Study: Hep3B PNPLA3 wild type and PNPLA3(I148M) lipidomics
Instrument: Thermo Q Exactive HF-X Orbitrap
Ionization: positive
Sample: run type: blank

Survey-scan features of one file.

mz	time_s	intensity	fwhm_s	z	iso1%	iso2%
325.273	1122	8.3e4	5	-	-	-
646.632	1123	1.7e5	37	-	-	-
907.260	1123	1.4e5	24	-	-	-
540.411	1123	1.2e5	15	-	-	-
558.421	1123	9.8e4	12	-	-	-
204.123	1124	1.1e5	16	-	-	-
232.181	1124	1.0e5	20	-	-	-
353.136	1124	9.2e4	11	-	-	-
478.316	1124	9.2e4	11	-	-	-
300.290	1124	8.0e4	9	-	-	-
759.715	1125	1.5e5	61	-	-	-
353.249	1125	1.2e5	20	-	-	-
274.201	1125	1.1e5	34	-	-	-
784.729	1125	1.1e5	8	-	-	-
735.634	1125	1.0e5	30	-	-	-
399.308	1125	1.0e5	20	-	-	-
288.253	1125	9.7e4	16	-	-	-
305.268	1125	7.8e4	9	-	-	-
430.914	1126	1.7e5	89	-	-	-
607.391	1126	1.6e5	151	-	-	-
1030.929	1126	1.2e5	7	-	-	-
457.350	1126	1.0e5	9	-	-	-
586.452	1126	1.0e5	17	-	-	-
642.602	1126	9.3e4	17	-	-	-
271.169	1126	8.8e4	10	-	-	-
388.342	1127	1.3e5	36	-	-	-
834.729	1127	1.1e5	15	-	-	-
681.685	1127	1.0e5	9	-	-	-
389.251	1127	1.0e5	11	-	-	-
483.272	1128	1.0e5	6	-	-	-
213.148	1128	1.0e5	12	-	-	-
302.790	1128	8.5e4	18	-	-	-
432.238	1129	1.4e5	22	-	-	-
302.232	1129	1.2e5	11	-	-	-
255.195	1129	9.4e4	15	-	-	-
608.388	1129	9.1e4	15	-	-	-
820.713	1129	1.3e5	20	-	-	-
797.688	1129	1.2e5	24	-	-	-
762.557	1129	1.1e5	7	-	-	-
645.663	1129	9.6e4	6	-	-	-
